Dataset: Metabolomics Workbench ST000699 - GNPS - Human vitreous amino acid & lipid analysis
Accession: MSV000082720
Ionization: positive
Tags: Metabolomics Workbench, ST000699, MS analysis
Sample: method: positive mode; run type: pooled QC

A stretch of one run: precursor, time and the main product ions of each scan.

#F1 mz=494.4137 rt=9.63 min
strong (>30%): 102.1286 494.4105 103.1325
medium (5-30%): 365.1886 477.2071 88.1158
weak (<5%): 127.1129 275.9927 327.2623 477.3936 406.9732 390.0386 371.0486 104.1345 327.2483

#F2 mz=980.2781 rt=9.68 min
strong (>30%): 980.2727
medium (5-30%): 429.0883 503.1065 355.0695 281.0507 221.0838 341.0169
weak (<5%): 963.2476 415.0353 295.1027 299.0612 369.1218 977.1167 207.0316 359.0278 147.0648 489.0536 577.1239 725.1615 225.0418 400.9823 266.9991 239.0939 651.1422 149.0443 326.9665 475.0025

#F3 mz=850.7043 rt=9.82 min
strong (>30%): 850.6965 815.6578 799.6293 833.6690 817.6396
medium (5-30%): 547.3446 803.6238 295.0707 565.3574 563.3393 785.6149 787.5925
weak (<5%): 790.4721 790.6171 785.6462 577.5131 551.3594 763.6132 833.7446 551.5016 755.3859 832.6976 538.3973 533.3478 311.0683 833.6020 549.3109 313.0707

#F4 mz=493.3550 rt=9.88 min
strong (>30%): 493.3482 102.1282
medium (5-30%): 103.1318 327.2542
weak (<5%): 349.2321 60.0838 412.1003 355.2809 308.1113 269.1463 57.0728 127.1091 335.1291

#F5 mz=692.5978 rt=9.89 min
strong (>30%): 692.5969
medium (5-30%): 675.5690 455.3511 675.6892 415.3219 219.1382 414.2707
weak (<5%): 191.1777 205.1232 191.1102 205.1952 483.3944 411.3234 469.3555 577.5336 203.1084 165.0902 163.1465 627.2979 342.9594 497.3902 269.1856 391.2841 675.7305 657.3499 161.0965 229.1615 311.2407

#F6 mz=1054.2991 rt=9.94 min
strong (>30%): 1054.2936
medium (5-30%): 355.0704 429.0891 503.1080 281.0517 1037.2699 221.0846 577.1262
weak (<5%): 341.0198 415.0370 295.1039 299.0616 369.1222 1050.9004 207.0319 489.0545 799.1797 1021.2412 266.9988 359.0284 239.0946 147.0661 225.0420 400.9863

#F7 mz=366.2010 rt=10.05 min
strong (>30%): 279.0912 88.1124
medium (5-30%): 366.1960 201.0452
weak (<5%): 264.9559 324.9589 262.0178 263.0218 220.9746 331.2683 149.0195 261.9994 349.2443 280.0079 279.1300 102.1289 245.0688 200.1257 199.0285 349.2773 349.2984 325.1345

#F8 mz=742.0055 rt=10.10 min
strong (>30%): 742.0060
medium (5-30%): 577.8478 659.9275
weak (<5%): 524.4666 523.4544 621.7806 706.6679 496.4617 495.4276 723.6945 603.9289 723.7610 593.8798

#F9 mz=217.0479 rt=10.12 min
strong (>30%): 98.9762 158.0124
medium (5-30%): 115.9638 175.9838 133.9716 176.0254 71.9537 217.0501 199.0424 157.0265 97.9915
weak (<5%): 99.0135 116.9862 157.9754 56.9686 156.9452 155.0678 54.9916 138.9707 116.9757 100.1112 193.9973 175.9629

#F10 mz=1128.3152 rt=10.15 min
strong (>30%): 1128.3101
medium (5-30%): 429.0884 355.0698 503.1068 1111.2852 281.0508
weak (<5%): 221.0840 341.0172 295.1028 577.1247 369.1216 415.0340 1124.6792 651.1438 299.0615 1095.2559 489.0552 207.0319 873.2001 359.0281 239.0945 225.0420

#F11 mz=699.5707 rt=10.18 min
strong (>30%): 699.5671
medium (5-30%): 601.5116 579.5341
weak (<5%): 639.1413

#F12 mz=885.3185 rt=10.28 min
strong (>30%): 580.8280 581.8341 612.8836
medium (5-30%): 613.8882 579.8202 611.8799
weak (<5%): 582.8342 877.7169 614.8946 866.8353 882.4356

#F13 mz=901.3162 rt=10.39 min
strong (>30%): 901.3142 596.8561
medium (5-30%): 597.8624 612.8826 613.8885
weak (<5%): 595.8503 611.8780 614.8950 578.5281 598.8544

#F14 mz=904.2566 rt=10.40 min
strong (>30%): 904.2624
medium (5-30%): 599.8655 598.8643 614.8908 615.9002 597.8690
weak (<5%): 647.4964 613.8831 901.4164 599.5109 596.8728 577.5129 886.8715 621.4722 615.9413 613.9119 843.9691 782.1621 600.8641 716.8929 616.8268 607.8419 594.8428 606.8320 625.5109 339.2953 599.2103 900.8297

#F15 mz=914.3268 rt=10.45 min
strong (>30%): 914.3237 610.8718 609.8650 611.8779
medium (5-30%): 612.8840 613.8896 608.8583
weak (<5%): 614.8926 911.3843 607.8841

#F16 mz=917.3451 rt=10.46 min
strong (>30%): 612.8846 917.3445 613.8907
medium (5-30%): 611.8801 614.8980
weak (<5%): 914.3964 610.9058 615.8984

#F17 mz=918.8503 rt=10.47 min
strong (>30%): 613.8904
medium (5-30%): 614.8978 612.8856
weak (<5%): 611.9047

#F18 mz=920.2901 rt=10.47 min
strong (>30%): 615.8987 614.8959 613.8917
medium (5-30%): 616.9005
weak (<5%): 612.8871 917.3976

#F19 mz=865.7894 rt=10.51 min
strong (>30%): 59.0614 591.5340
medium (5-30%): 805.6005

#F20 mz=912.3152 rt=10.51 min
strong (>30%): 912.3145
medium (5-30%): 608.8586 609.8667 607.8526 610.8724 611.8771 612.8854
weak (<5%): 613.8905 606.8521 909.3578 614.8984

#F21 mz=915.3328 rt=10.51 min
strong (>30%): 915.3320 611.8788 610.8727 612.8852
medium (5-30%): 613.8905 609.8669
weak (<5%): 614.8951 912.3901

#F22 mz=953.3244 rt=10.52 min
strong (>30%): 953.3362 611.8766 610.8740
medium (5-30%): 612.8771 612.9070 610.8537 609.8777 915.2586 613.8861 59.0626
weak (<5%): 609.8532 906.6169 613.8587 845.5504 613.9171 863.5570

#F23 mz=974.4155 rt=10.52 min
strong (>30%): 974.4108
medium (5-30%): 612.8713
weak (<5%): 611.9003 74.0987 916.2592 912.1178 922.2928 74.1089

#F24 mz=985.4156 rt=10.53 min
strong (>30%): 985.4155
medium (5-30%): 88.1128
weak (<5%): 925.3247 914.3228 925.1302 926.3047 89.1136 610.8621

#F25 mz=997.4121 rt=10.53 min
strong (>30%): 997.4180 915.2515
medium (5-30%): 612.8890 102.1283 611.8708 924.2848 921.2803
weak (<5%): 612.8657 979.3093

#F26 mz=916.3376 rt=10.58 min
strong (>30%): 916.3389 611.8785 612.8847
medium (5-30%): 613.8898
weak (<5%): 610.8716 614.8953 913.3890

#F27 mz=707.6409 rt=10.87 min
strong (>30%): 707.6403 690.6984
medium (5-30%): 59.0627 256.9740 690.7203 672.6880 610.5308

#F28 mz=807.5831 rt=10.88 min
strong (>30%): 747.5573
medium (5-30%): 369.3510 319.1949 748.5576 807.5898 379.2123 337.2060
weak (<5%): 790.5463 247.2367 320.1960 772.4311 161.1337 572.3275

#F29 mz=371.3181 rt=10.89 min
strong (>30%): 268.9784
medium (5-30%): 166.9504 59.0616 129.0492 129.0572 81.0667

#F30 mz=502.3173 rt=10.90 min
strong (>30%): 502.3127 88.1131 341.2321
medium (5-30%): 327.2523 467.4085 341.2664
weak (<5%): 355.2793 229.1756 313.2342 313.2049 341.1976 485.3301 57.0713 467.2674 102.1241 291.2380 229.1487 383.3256 201.1496 243.1569 95.0847 127.1095 81.0693 441.9652 313.2500 95.0893 141.0872

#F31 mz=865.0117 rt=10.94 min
strong (>30%): 579.5574 579.5301 829.8687 829.8972 579.5192 463.9778
medium (5-30%): 847.6241

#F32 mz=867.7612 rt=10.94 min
strong (>30%): 580.5360 579.5324
weak (<5%): 253.2528 578.6762 865.0321 254.2556 577.6752 327.2890 582.1099

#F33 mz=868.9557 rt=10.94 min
strong (>30%): 581.5386 580.5363 579.5337
weak (<5%): 253.2525 866.0236 254.2564 578.6766

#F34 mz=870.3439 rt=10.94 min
strong (>30%): 581.5392 582.5425 580.5353
medium (5-30%): 579.5306
weak (<5%): 253.2514 867.0554 578.6799 254.2582

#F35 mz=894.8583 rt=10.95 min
strong (>30%): 859.7108 847.6667 877.7078 829.6616
medium (5-30%): 817.6053 577.3919 817.6538 829.6878 829.6986 877.7518 859.6638 325.0857
weak (<5%): 323.0999

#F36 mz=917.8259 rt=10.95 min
strong (>30%): 917.8241
medium (5-30%): 69.0468 857.7742 882.5938 822.4593
weak (<5%): 840.4886 859.8304 857.8120 613.8845 612.8955 613.9047 612.8647

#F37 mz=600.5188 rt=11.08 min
strong (>30%): 600.5139 439.3797 411.3459
medium (5-30%): 102.1278 327.2510 383.3127 355.2829
weak (<5%): 88.1121 127.1113 414.2540 155.1466 57.0720 327.2821 583.4902 239.2425 211.2084

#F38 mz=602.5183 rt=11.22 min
strong (>30%): 602.5153 88.1118
medium (5-30%): 102.1285

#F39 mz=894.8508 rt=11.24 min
strong (>30%): 894.8489 607.5642
medium (5-30%): 579.5272 859.7021
weak (<5%): 847.6696 829.6418 829.6780 577.3610 649.6304 877.7123 576.3898 847.6479

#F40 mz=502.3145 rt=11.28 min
strong (>30%): 502.3177 88.1127 327.2546
medium (5-30%): 341.2308 341.2663 467.4060 355.2846 485.3452
weak (<5%): 127.1131 313.2324 299.2236 500.6975 313.2043 102.1280 359.2206 229.1813 355.2487 355.3106 337.9893 467.4201 95.0874 442.0956 369.2607 341.3043 57.0705 71.0969 441.9576 376.9688

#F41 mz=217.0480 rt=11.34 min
strong (>30%): 98.9749 158.0121
medium (5-30%): 175.9846 157.0222 176.0191 217.0507 54.9873 115.9631 158.0344 198.9963
weak (<5%): 157.9694 71.9541 180.9786 176.0313 105.0277 56.9683 135.0004 116.9808

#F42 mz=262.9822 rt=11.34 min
strong (>30%): 262.9803 104.9919
medium (5-30%): 105.0298 83.0014 180.9787 101.0084 161.9987 143.0175 143.0547 101.9443 161.0692
weak (<5%): 98.9761

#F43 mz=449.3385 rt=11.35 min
strong (>30%): 59.0634 449.3393
medium (5-30%): 59.0727 360.9701
weak (<5%): 367.2557 59.9533

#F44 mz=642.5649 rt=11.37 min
strong (>30%): 607.5654 341.3015
medium (5-30%): 88.1115 642.5613 625.2369 88.1230 327.2578
weak (<5%): 116.1435 252.1171 102.1270 607.4883

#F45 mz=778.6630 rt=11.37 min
strong (>30%): 743.6210 778.6566 761.6317
medium (5-30%): 473.3284 221.0495 491.3354 237.0442 731.5920 461.2932 507.3349
weak (<5%): 209.0102 725.6287 253.0345 225.0022 255.0583 473.3626 479.3109 741.2004 725.5778 239.0609 713.5579 760.6692 489.3326 193.0188 102.1220 718.3537 116.1443 227.0338

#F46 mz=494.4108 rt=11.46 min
strong (>30%): 102.1282 103.1317 494.4102
medium (5-30%): 328.2569
weak (<5%): 104.1352 477.1891 350.2366 88.1130 327.2463 459.3294 60.0847 349.2318 413.0899 459.1675

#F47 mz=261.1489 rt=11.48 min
strong (>30%): 98.9754
medium (5-30%): 99.9784 141.0059 158.9948 159.0334 160.0359 140.0012 159.9996 201.0621 177.0058 142.0359 201.0222 220.0566 242.9717 201.0777 97.9908 116.9828 124.0249 219.0549
weak (<5%): 158.0131 200.0190 220.0960 177.0435 226.1739 178.0524 159.0134 219.0792 201.0008

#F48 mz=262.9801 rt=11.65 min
strong (>30%): 262.9819 104.9929
medium (5-30%): 101.0079 180.9766 98.9793 143.0534 203.0777 101.9483 102.9680 142.9747 162.0038
weak (<5%): 143.0185 180.0175 128.9550 159.0302 245.9016 105.0357 220.9747 220.9881 161.0757 82.9963 80.9544 142.0404 101.9724 101.9551 161.0658

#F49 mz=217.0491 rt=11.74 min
strong (>30%): 98.9757 158.0118
medium (5-30%): 175.9843 176.0239 217.0499 157.0145 115.9634 133.9718 116.9858
weak (<5%): 54.9878 56.9663 97.9920 157.9779 173.0824 159.0038 71.9557 180.9765 116.9458 155.0688 99.0373 193.9947 74.9335 156.9361 57.9358 116.9662 113.9534 111.0444 158.9742

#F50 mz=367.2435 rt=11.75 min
strong (>30%): 367.2446 263.0174
medium (5-30%): 280.0955 220.9693 88.1137 279.0950 307.0374 281.0274 278.9662
weak (<5%): 264.9811 104.9942 201.0417 306.9484 221.0197 89.1171 223.9714 306.9039 198.9971 284.9357 280.9663 105.0299 265.9867 262.9358 324.9538 323.0180 308.0157 265.9193 62.9826

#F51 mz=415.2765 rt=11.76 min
strong (>30%): 119.0854 88.1135
medium (5-30%): 102.1292 303.1486 354.9949 295.1956 302.1488 256.9586 397.2936 354.8505 354.9258 135.0818 294.9058 354.9484 337.0019 89.1131 312.8503 329.9364 313.2047 102.1381 103.1324 374.3282 189.0139 180.9767 373.2259 355.1653 354.8914 104.9929
